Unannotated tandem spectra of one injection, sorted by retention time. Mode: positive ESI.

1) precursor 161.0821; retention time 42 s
{54.034, 0.11}, {66.034, 0.08}, {67.029, 0.07}, {68.050, 0.38}, {69.045, 0.10}, {79.029, 0.14}, {92.050, 0.08}, {93.045, 0.67}, {95.061, 0.20}, {96.045, 0.21}, {107.061, 0.04}, {108.056, 0.03}, {111.056, 0.10}, {119.061, 0.22}, {120.056, 0.79}, {121.064, 0.29}, {134.071, 0.22}, {161.082, 1.00}

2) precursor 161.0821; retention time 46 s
{54.034, 0.09}, {66.034, 0.05}, {67.030, 0.06}, {68.050, 0.42}, {69.045, 0.05}, {79.029, 0.11}, {92.050, 0.06}, {93.045, 0.63}, {95.061, 0.20}, {96.045, 0.21}, {108.056, 0.04}, {111.056, 0.11}, {119.060, 0.21}, {119.086, 0.04}, {120.056, 0.83}, {121.064, 0.29}, {134.071, 0.23}, {161.082, 1.00}

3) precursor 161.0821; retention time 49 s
{68.050, 0.32}, {79.029, 0.12}, {81.070, 0.09}, {93.045, 0.54}, {95.060, 0.08}, {96.044, 0.06}, {105.044, 0.04}, {105.070, 0.26}, {119.060, 0.20}, {119.085, 0.24}, {120.055, 0.84}, {121.063, 0.56}, {133.101, 0.08}, {134.071, 0.27}, {135.067, 0.06}, {161.081, 1.00}

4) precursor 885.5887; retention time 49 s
{459.215, 0.10}, {460.221, 0.05}, {461.229, 0.03}, {506.266, 0.03}, {532.244, 0.04}, {533.252, 1.00}, {534.256, 0.24}, {535.268, 0.08}, {547.228, 0.03}, {560.238, 0.02}, {591.257, 0.02}, {606.281, 0.23}, {607.288, 0.43}, {608.292, 0.10}

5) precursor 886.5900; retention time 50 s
{459.218, 0.12}, {460.223, 0.08}, {461.231, 0.05}, {485.235, 0.07}, {503.245, 0.14}, {515.244, 0.10}, {521.259, 0.06}, {531.240, 0.28}, {533.255, 1.00}, {534.259, 0.52}, {535.268, 0.14}, {549.250, 0.15}, {559.234, 0.18}, {591.260, 0.16}, {606.284, 0.19}, {607.291, 0.47}, {608.294, 0.24}, {609.272, 0.13}

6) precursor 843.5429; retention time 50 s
{69.071, 0.03}, {420.232, 0.02}, {477.266, 0.05}, {491.206, 0.08}, {492.212, 0.05}, {493.265, 0.03}, {503.244, 1.00}, {504.247, 0.21}, {521.255, 0.31}, {522.258, 0.05}, {537.250, 0.07}, {565.245, 0.36}, {566.247, 0.07}

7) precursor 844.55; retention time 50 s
{60.045, 0.02}, {69.070, 0.04}, {420.231, 0.02}, {475.250, 0.02}, {477.266, 0.06}, {478.270, 0.02}, {491.207, 0.08}, {492.211, 0.07}, {493.261, 0.02}, {503.244, 1.00}, {504.247, 0.52}, {505.252, 0.05}, {521.255, 0.29}, {522.258, 0.15}, {537.250, 0.06}, {538.253, 0.03}, {565.244, 0.30}, {566.248, 0.18}

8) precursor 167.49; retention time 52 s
{61.011, 0.22}, {62.019, 0.08}, {62.991, 0.22}, {71.930, 0.11}, {72.938, 0.11}, {78.014, 0.36}, {79.022, 0.63}, {89.940, 0.07}, {90.948, 0.15}, {114.986, 0.11}, {115.984, 0.07}, {116.909, 0.17}, {123.991, 0.08}, {134.920, 1.00}, {134.956, 0.17}, {150.951, 0.24}, {152.930, 0.30}, {157.011, 0.26}

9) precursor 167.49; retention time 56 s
{61.011, 0.20}, {62.991, 0.15}, {71.930, 0.11}, {72.938, 0.10}, {78.014, 0.29}, {79.022, 0.51}, {89.940, 0.07}, {90.948, 0.14}, {114.986, 0.07}, {116.909, 0.17}, {134.920, 1.00}, {134.956, 0.10}, {139.000, 0.06}, {141.016, 0.05}, {143.967, 0.07}, {150.951, 0.15}, {152.930, 0.30}, {157.011, 0.38}

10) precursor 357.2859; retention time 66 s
{64.961, 0.04}, {96.081, 0.13}, {113.107, 0.05}, {114.091, 0.95}, {115.095, 0.03}, {131.118, 0.31}, {209.165, 0.22}, {226.191, 0.08}, {227.175, 1.00}, {228.159, 0.02}, {228.179, 0.06}, {244.202, 0.56}, {245.205, 0.04}, {322.249, 0.12}, {339.275, 0.12}, {340.259, 0.34}, {341.262, 0.04}, {357.286, 0.46}

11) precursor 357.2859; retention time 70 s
{61.011, 0.12}, {65.045, 0.10}, {65.048, 0.08}, {96.081, 0.13}, {113.108, 0.05}, {114.091, 0.93}, {131.118, 0.35}, {209.165, 0.27}, {226.192, 0.11}, {227.175, 1.00}, {228.179, 0.06}, {244.202, 0.56}, {245.205, 0.04}, {268.887, 0.05}, {322.248, 0.17}, {339.275, 0.14}, {340.259, 0.34}, {357.286, 0.50}

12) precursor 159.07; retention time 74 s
{55.935, 0.84}, {57.034, 0.09}, {72.938, 0.14}, {73.945, 0.08}, {88.969, 0.15}, {90.948, 0.20}, {97.008, 0.09}, {106.992, 0.17}, {107.951, 0.18}, {113.964, 0.11}, {114.972, 0.14}, {117.935, 0.08}, {125.002, 0.24}, {125.961, 0.12}, {128.951, 1.00}, {135.945, 0.53}, {146.961, 0.37}, {153.956, 0.21}

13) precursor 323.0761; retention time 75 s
{149.060, 0.12}, {163.039, 0.89}, {175.038, 0.14}, {177.054, 0.85}, {189.054, 0.25}, {193.049, 0.22}, {197.060, 0.21}, {201.055, 0.33}, {205.049, 1.00}, {207.029, 0.29}, {213.055, 0.19}, {215.071, 0.20}, {217.049, 0.53}, {229.049, 0.21}, {231.065, 0.22}, {245.044, 0.27}, {246.939, 0.12}, {259.060, 0.22}

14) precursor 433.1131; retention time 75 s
{107.049, 1.00}, {139.039, 0.12}, {165.018, 0.33}, {173.024, 0.15}, {177.018, 0.27}, {183.029, 0.16}, {191.033, 0.09}, {205.050, 0.09}, {215.033, 0.10}, {219.029, 0.31}, {231.029, 0.30}, {239.070, 0.15}, {249.039, 0.13}, {261.039, 0.12}, {267.065, 0.19}, {281.080, 0.30}, {301.071, 0.15}, {309.075, 0.34}

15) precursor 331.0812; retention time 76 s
{85.029, 0.03}, {107.049, 1.00}, {108.053, 0.04}, {125.023, 0.03}, {135.044, 0.05}, {151.039, 0.05}, {165.018, 0.04}, {173.023, 0.12}, {177.017, 0.03}, {191.034, 0.20}, {195.029, 0.82}, {239.070, 0.24}, {257.081, 0.37}, {267.064, 0.14}, {281.044, 0.09}, {285.075, 0.29}, {295.059, 0.04}, {313.071, 0.21}

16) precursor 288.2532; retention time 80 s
{62.061, 0.12}, {69.070, 0.09}, {84.081, 0.02}, {85.065, 0.05}, {102.092, 1.00}, {123.117, 0.03}, {128.107, 0.05}, {146.118, 0.02}, {184.169, 0.03}, {202.180, 0.24}, {288.253, 0.37}

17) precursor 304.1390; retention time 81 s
{60.045, 0.08}, {64.015, 0.04}, {69.034, 0.11}, {69.070, 0.25}, {71.086, 0.12}, {85.029, 0.70}, {97.029, 0.49}, {97.065, 0.03}, {99.044, 0.04}, {103.039, 0.07}, {109.029, 0.17}, {114.091, 0.21}, {127.039, 0.13}, {142.086, 0.99}, {156.102, 0.08}, {184.097, 1.00}, {208.097, 0.18}, {250.108, 0.09}

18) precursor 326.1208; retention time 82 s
{89.060, 0.71}, {106.916, 0.05}, {133.085, 0.08}, {133.973, 0.04}, {247.871, 0.04}, {249.800, 0.04}, {255.884, 0.05}, {326.120, 1.00}

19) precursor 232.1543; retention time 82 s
{55.055, 0.05}, {69.070, 0.05}, {83.049, 0.03}, {96.081, 0.05}, {101.060, 0.04}, {114.091, 1.00}, {115.075, 0.04}, {115.095, 0.05}, {132.102, 0.20}, {214.144, 0.25}, {215.146, 0.03}

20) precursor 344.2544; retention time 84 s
{55.055, 0.02}, {89.060, 0.11}, {96.081, 0.05}, {114.091, 1.00}, {115.095, 0.03}, {131.118, 0.20}, {133.086, 0.03}, {214.144, 0.03}, {227.175, 0.35}, {228.159, 0.13}, {244.202, 0.11}, {326.243, 0.15}, {327.226, 0.14}

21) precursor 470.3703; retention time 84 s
{96.081, 0.18}, {114.091, 1.00}, {131.118, 0.18}, {209.165, 0.42}, {226.190, 0.18}, {227.175, 0.77}, {228.159, 0.14}, {228.178, 0.06}, {244.202, 0.44}, {245.205, 0.03}, {322.248, 0.32}, {339.274, 0.08}, {340.259, 0.41}, {357.285, 0.43}, {358.286, 0.07}, {452.360, 0.22}, {453.343, 0.24}, {470.369, 0.46}

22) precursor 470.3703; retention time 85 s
{96.081, 0.22}, {114.091, 1.00}, {131.118, 0.20}, {209.165, 0.41}, {226.191, 0.18}, {227.175, 0.85}, {228.159, 0.12}, {228.179, 0.14}, {244.202, 0.44}, {322.248, 0.29}, {339.275, 0.13}, {340.258, 0.32}, {341.263, 0.11}, {357.286, 0.43}, {358.289, 0.16}, {452.359, 0.16}, {453.345, 0.21}, {470.370, 0.34}

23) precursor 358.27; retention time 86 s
{65.065, 0.06}, {65.069, 0.02}, {69.070, 0.02}, {96.081, 0.10}, {114.091, 1.00}, {115.095, 0.02}, {131.118, 0.08}, {132.102, 0.02}, {209.165, 0.06}, {214.143, 0.02}, {227.175, 0.38}, {228.159, 0.35}, {229.163, 0.02}, {245.186, 0.10}, {340.260, 0.08}, {341.243, 0.08}, {358.270, 0.07}

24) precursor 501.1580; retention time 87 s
{62.074, 0.03}, {65.071, 0.15}, {68.883, 0.04}, {108.127, 0.03}, {118.160, 0.03}, {317.084, 0.17}, {348.916, 0.03}, {501.158, 1.00}

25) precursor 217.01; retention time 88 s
{57.034, 0.03}, {61.011, 0.12}, {69.070, 0.13}, {79.022, 0.02}, {97.065, 0.05}, {125.060, 0.05}, {139.000, 0.05}, {143.070, 0.11}, {157.011, 1.00}, {174.985, 0.03}, {199.004, 0.02}

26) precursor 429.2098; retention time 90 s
{64.092, 0.04}, {64.095, 0.12}, {70.042, 0.01}, {74.923, 0.01}, {77.968, 0.01}, {91.058, 0.01}, {136.939, 0.01}, {140.094, 0.01}, {232.001, 0.01}, {240.937, 0.01}, {350.780, 0.01}, {429.209, 1.00}

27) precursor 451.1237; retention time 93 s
{65.065, 0.06}, {65.068, 0.32}, {90.060, 0.05}, {163.038, 0.09}, {165.018, 0.26}, {177.018, 0.06}, {183.029, 0.11}, {188.053, 0.05}, {191.035, 0.06}, {195.029, 1.00}, {219.029, 0.61}, {231.028, 0.34}, {243.029, 0.08}, {249.040, 0.10}, {261.039, 0.33}, {301.069, 0.23}, {311.795, 0.06}, {367.080, 0.06}

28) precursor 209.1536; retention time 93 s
{55.055, 0.65}, {81.070, 0.11}, {83.050, 1.00}, {83.086, 0.52}, {93.070, 0.15}, {97.101, 0.12}, {107.086, 0.28}, {109.065, 0.12}, {109.101, 0.32}, {111.081, 0.11}, {121.101, 0.54}, {123.117, 0.18}, {125.096, 0.21}, {151.112, 0.38}, {167.143, 0.72}, {185.927, 0.13}, {203.938, 0.33}, {209.153, 0.14}

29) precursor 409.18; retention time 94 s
{81.070, 0.01}, {86.099, 0.01}, {95.086, 0.02}, {101.936, 0.01}, {242.302, 0.01}, {409.183, 1.00}

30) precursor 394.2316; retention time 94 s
{266.183, 0.28}, {267.188, 0.02}, {377.208, 0.01}, {394.231, 1.00}

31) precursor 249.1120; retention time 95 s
{129.070, 0.20}, {131.086, 0.33}, {143.085, 0.08}, {157.065, 0.18}, {159.080, 0.68}, {161.096, 0.22}, {169.076, 0.07}, {170.913, 0.07}, {171.080, 0.17}, {175.075, 0.07}, {187.075, 0.42}, {188.925, 0.13}, {189.091, 0.22}, {199.075, 0.10}, {204.078, 0.36}, {216.079, 0.09}, {231.102, 0.20}, {249.112, 1.00}

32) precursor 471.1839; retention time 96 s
{63.092, 0.03}, {86.111, 0.03}, {95.011, 0.10}, {113.021, 0.15}, {114.091, 0.06}, {185.042, 0.19}, {203.052, 0.06}, {219.062, 0.06}, {234.086, 0.97}, {235.090, 0.11}, {248.963, 0.03}, {259.078, 0.17}, {277.104, 0.13}, {278.283, 0.03}, {382.320, 0.03}, {441.172, 0.18}, {471.182, 1.00}

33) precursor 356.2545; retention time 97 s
{64.934, 0.03}, {85.065, 0.12}, {96.081, 0.06}, {113.060, 0.09}, {113.108, 0.02}, {114.091, 1.00}, {115.095, 0.04}, {131.118, 0.11}, {190.122, 0.05}, {207.149, 0.03}, {208.133, 0.18}, {226.192, 0.03}, {227.175, 0.12}, {244.202, 0.05}

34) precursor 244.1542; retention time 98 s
{85.065, 0.75}, {86.068, 0.03}, {113.060, 0.44}, {114.091, 1.00}, {115.095, 0.04}, {132.102, 0.16}, {166.995, 0.02}

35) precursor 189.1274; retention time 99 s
{69.034, 0.06}, {79.022, 0.06}, {105.070, 0.07}, {119.086, 0.14}, {131.085, 0.07}, {133.101, 0.07}, {143.085, 0.07}, {144.947, 0.05}, {145.101, 0.17}, {147.080, 0.09}, {147.117, 0.24}, {156.093, 0.34}, {159.117, 0.17}, {161.132, 0.05}, {171.117, 0.82}, {172.120, 0.06}, {174.104, 0.11}, {189.127, 1.00}

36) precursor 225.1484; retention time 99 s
{71.050, 0.16}, {83.086, 0.06}, {95.086, 0.05}, {99.044, 1.00}, {107.086, 0.28}, {109.065, 0.17}, {113.096, 0.05}, {121.101, 0.12}, {123.080, 0.13}, {123.117, 0.12}, {125.096, 0.07}, {137.012, 0.07}, {147.117, 0.06}, {149.096, 0.20}, {165.006, 0.26}, {165.127, 0.06}, {167.107, 0.11}, {183.138, 0.21}

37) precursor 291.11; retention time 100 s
{114.091, 0.09}, {197.071, 0.46}, {198.074, 0.03}, {209.166, 0.02}, {291.112, 1.00}

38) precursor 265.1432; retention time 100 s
{93.070, 0.39}, {95.049, 0.58}, {105.070, 0.35}, {111.044, 0.42}, {119.086, 0.66}, {121.065, 0.45}, {131.085, 0.42}, {135.080, 0.79}, {145.101, 0.36}, {147.080, 0.43}, {159.081, 0.42}, {159.117, 0.47}, {161.096, 0.50}, {165.091, 0.43}, {173.096, 0.37}, {175.075, 1.00}, {175.111, 0.46}, {187.111, 0.41}

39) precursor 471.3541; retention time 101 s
{96.081, 0.20}, {113.107, 0.05}, {114.091, 1.00}, {132.102, 0.12}, {209.164, 0.39}, {226.192, 0.08}, {227.175, 0.51}, {228.159, 0.78}, {245.186, 0.49}, {322.248, 0.30}, {340.259, 0.29}, {341.242, 0.33}, {342.247, 0.04}, {358.269, 0.46}, {359.273, 0.05}, {453.343, 0.32}, {454.330, 0.14}, {471.353, 0.43}

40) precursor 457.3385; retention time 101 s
{61.916, 0.02}, {96.081, 0.09}, {114.091, 1.00}, {115.095, 0.04}, {131.118, 0.10}, {209.164, 0.03}, {226.191, 0.03}, {227.175, 0.43}, {228.159, 0.19}, {228.179, 0.04}, {244.202, 0.18}, {327.228, 0.11}, {340.258, 0.18}, {341.243, 0.02}, {357.285, 0.14}, {439.327, 0.19}, {440.314, 0.05}

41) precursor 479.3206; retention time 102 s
{65.070, 0.13}, {89.101, 0.02}, {194.218, 0.02}, {204.151, 0.02}, {257.276, 0.02}, {264.139, 0.02}, {264.167, 0.02}, {479.320, 1.00}

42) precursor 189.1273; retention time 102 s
{65.066, 0.06}, {69.034, 0.06}, {105.070, 0.05}, {119.086, 0.19}, {131.085, 0.07}, {133.101, 0.07}, {143.086, 0.05}, {144.947, 0.12}, {145.101, 0.22}, {147.080, 0.09}, {147.117, 0.23}, {156.093, 0.33}, {159.116, 0.13}, {161.132, 0.06}, {171.117, 0.88}, {172.119, 0.05}, {174.104, 0.12}, {189.127, 1.00}

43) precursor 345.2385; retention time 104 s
{55.055, 0.03}, {69.070, 0.03}, {96.081, 0.06}, {101.060, 0.03}, {114.092, 1.00}, {115.076, 0.03}, {115.095, 0.03}, {132.102, 0.17}, {137.059, 0.03}, {195.149, 0.04}, {227.175, 0.09}, {228.159, 0.60}, {229.162, 0.03}, {245.186, 0.15}, {327.228, 0.24}

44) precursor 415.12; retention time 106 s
{89.060, 0.11}, {195.823, 0.02}, {220.036, 0.10}, {222.174, 0.02}, {238.045, 0.16}, {253.070, 1.00}, {254.073, 0.04}

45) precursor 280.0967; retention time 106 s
{149.023, 0.07}, {150.026, 0.01}, {156.044, 0.03}, {186.055, 0.33}, {187.058, 0.02}, {280.096, 1.00}

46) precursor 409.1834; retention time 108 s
{81.071, 0.01}, {95.086, 0.02}, {107.086, 0.01}, {109.101, 0.02}, {123.117, 0.01}, {192.957, 0.01}, {247.130, 0.02}, {251.809, 0.01}, {260.820, 0.01}, {285.094, 0.01}, {409.183, 1.00}

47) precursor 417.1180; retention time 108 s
{147.044, 0.16}, {165.018, 0.29}, {177.018, 0.12}, {183.029, 0.13}, {191.034, 0.20}, {195.028, 0.04}, {219.029, 1.00}, {220.032, 0.07}, {231.029, 0.35}, {233.045, 0.05}, {243.029, 0.13}, {249.039, 0.10}, {261.039, 0.33}, {279.049, 0.07}, {285.075, 0.24}, {297.076, 0.22}, {339.086, 0.13}, {351.085, 0.07}

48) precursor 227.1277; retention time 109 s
{67.055, 0.20}, {71.050, 0.27}, {85.065, 1.00}, {107.086, 0.34}, {109.101, 0.24}, {114.092, 0.23}, {121.065, 0.39}, {121.101, 0.44}, {131.086, 0.62}, {145.101, 0.27}, {149.096, 0.60}, {151.112, 0.32}, {163.111, 0.26}, {167.107, 0.35}, {177.055, 0.45}, {181.086, 0.23}, {191.106, 0.50}, {209.117, 0.34}

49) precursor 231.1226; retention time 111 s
{55.055, 0.15}, {57.034, 0.13}, {69.070, 0.15}, {83.086, 1.00}, {84.089, 0.04}, {93.070, 0.05}, {95.086, 0.02}, {111.081, 0.36}, {121.065, 0.04}, {129.091, 0.04}, {139.075, 0.06}, {153.018, 0.02}, {157.086, 0.16}, {175.096, 0.15}, {231.122, 0.04}

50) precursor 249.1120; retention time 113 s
{129.070, 0.19}, {131.086, 0.38}, {143.086, 0.09}, {144.057, 0.08}, {157.064, 0.15}, {159.080, 0.74}, {161.096, 0.26}, {171.080, 0.20}, {187.075, 0.55}, {188.925, 0.09}, {189.091, 0.30}, {198.067, 0.07}, {199.075, 0.09}, {204.078, 0.35}, {205.084, 0.07}, {216.078, 0.12}, {231.101, 0.22}, {249.112, 1.00}

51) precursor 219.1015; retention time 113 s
{64.926, 0.11}, {129.070, 0.15}, {131.085, 0.24}, {134.956, 0.18}, {141.070, 0.19}, {150.951, 0.17}, {157.064, 0.17}, {159.007, 0.10}, {159.080, 0.29}, {169.065, 0.15}, {174.067, 0.47}, {175.075, 0.12}, {186.068, 0.11}, {189.091, 1.00}, {190.094, 0.09}, {192.962, 0.18}, {201.091, 0.41}, {219.101, 0.37}

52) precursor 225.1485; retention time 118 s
{69.034, 0.27}, {81.070, 0.24}, {83.050, 0.40}, {95.086, 0.23}, {97.065, 0.30}, {105.070, 0.23}, {107.086, 1.00}, {109.065, 0.24}, {109.101, 0.27}, {121.101, 0.53}, {123.080, 0.36}, {137.096, 0.95}, {145.101, 0.34}, {147.117, 0.23}, {151.112, 0.88}, {163.112, 0.46}, {165.007, 0.49}, {207.138, 0.33}

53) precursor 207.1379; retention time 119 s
{83.050, 0.12}, {95.086, 0.28}, {101.060, 0.12}, {105.070, 0.13}, {107.086, 1.00}, {119.086, 0.21}, {121.101, 0.30}, {123.080, 0.39}, {137.096, 0.13}, {147.117, 0.20}, {149.096, 0.44}, {151.075, 0.14}, {161.133, 0.33}, {163.111, 0.24}, {171.116, 0.13}, {184.969, 0.28}, {189.127, 0.35}, {207.138, 0.67}

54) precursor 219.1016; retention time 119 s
{129.070, 0.13}, {131.086, 0.27}, {134.956, 0.09}, {141.070, 0.13}, {150.951, 0.09}, {157.065, 0.18}, {158.073, 0.08}, {159.080, 0.28}, {169.064, 0.16}, {174.067, 0.42}, {175.075, 0.10}, {186.067, 0.11}, {189.091, 1.00}, {190.094, 0.08}, {191.106, 0.06}, {192.962, 0.14}, {201.091, 0.42}, {219.101, 0.40}

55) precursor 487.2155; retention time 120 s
{109.148, 0.01}, {213.023, 0.01}, {275.139, 0.01}, {335.093, 0.11}, {336.099, 0.01}, {355.172, 0.05}, {401.077, 0.01}, {487.214, 1.00}

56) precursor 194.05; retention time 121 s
{105.070, 0.02}, {133.028, 0.94}, {133.065, 0.03}, {134.032, 0.14}, {137.060, 0.17}, {138.063, 0.02}, {145.028, 0.07}, {149.060, 0.12}, {161.023, 0.02}, {161.060, 0.02}, {165.055, 0.19}, {166.058, 0.04}, {177.055, 0.09}, {178.026, 0.40}, {179.029, 0.07}, {194.053, 1.00}

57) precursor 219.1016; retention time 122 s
{129.070, 0.14}, {131.085, 0.28}, {134.956, 0.06}, {141.070, 0.17}, {150.951, 0.04}, {157.065, 0.18}, {159.080, 0.31}, {169.064, 0.12}, {170.072, 0.05}, {174.067, 0.50}, {175.075, 0.12}, {186.067, 0.11}, {189.091, 1.00}, {190.095, 0.06}, {191.106, 0.05}, {192.962, 0.10}, {201.091, 0.39}, {219.101, 0.42}

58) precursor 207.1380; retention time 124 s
{81.070, 0.23}, {85.029, 0.83}, {105.070, 0.45}, {107.086, 0.38}, {109.065, 0.63}, {119.086, 0.58}, {121.101, 0.43}, {123.080, 0.56}, {123.117, 0.75}, {131.086, 0.25}, {145.101, 0.27}, {147.117, 1.00}, {149.096, 0.62}, {156.093, 0.23}, {163.112, 0.24}, {184.969, 0.42}, {189.127, 0.86}, {207.138, 0.85}

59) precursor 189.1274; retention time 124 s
{69.034, 0.06}, {105.070, 0.07}, {119.086, 0.17}, {131.085, 0.06}, {133.101, 0.09}, {143.085, 0.02}, {144.947, 0.06}, {145.101, 0.17}, {147.080, 0.12}, {147.117, 0.24}, {156.093, 0.26}, {159.117, 0.10}, {161.096, 0.06}, {161.132, 0.08}, {171.117, 0.64}, {172.120, 0.05}, {174.104, 0.13}, {189.127, 1.00}

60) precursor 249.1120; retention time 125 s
{105.070, 0.13}, {119.086, 0.12}, {129.070, 0.18}, {131.086, 0.37}, {143.085, 0.10}, {147.117, 0.27}, {157.065, 0.16}, {159.080, 0.78}, {161.096, 0.22}, {170.072, 0.09}, {171.080, 0.17}, {187.075, 0.54}, {189.091, 0.24}, {199.075, 0.11}, {204.078, 0.37}, {216.078, 0.11}, {231.101, 0.23}, {249.112, 1.00}

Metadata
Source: Euphorbiaceae
Acquired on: Q-Exactive Plus
Preparation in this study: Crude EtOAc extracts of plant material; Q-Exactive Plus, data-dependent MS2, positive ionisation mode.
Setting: New Caledonia
Material: plant crude extract
Method: Q-Exactive Plus, ddMS2, positive mode
Extract: ethyl acetate
Title: New Caledonian Euphorbiaceae part1
Accession: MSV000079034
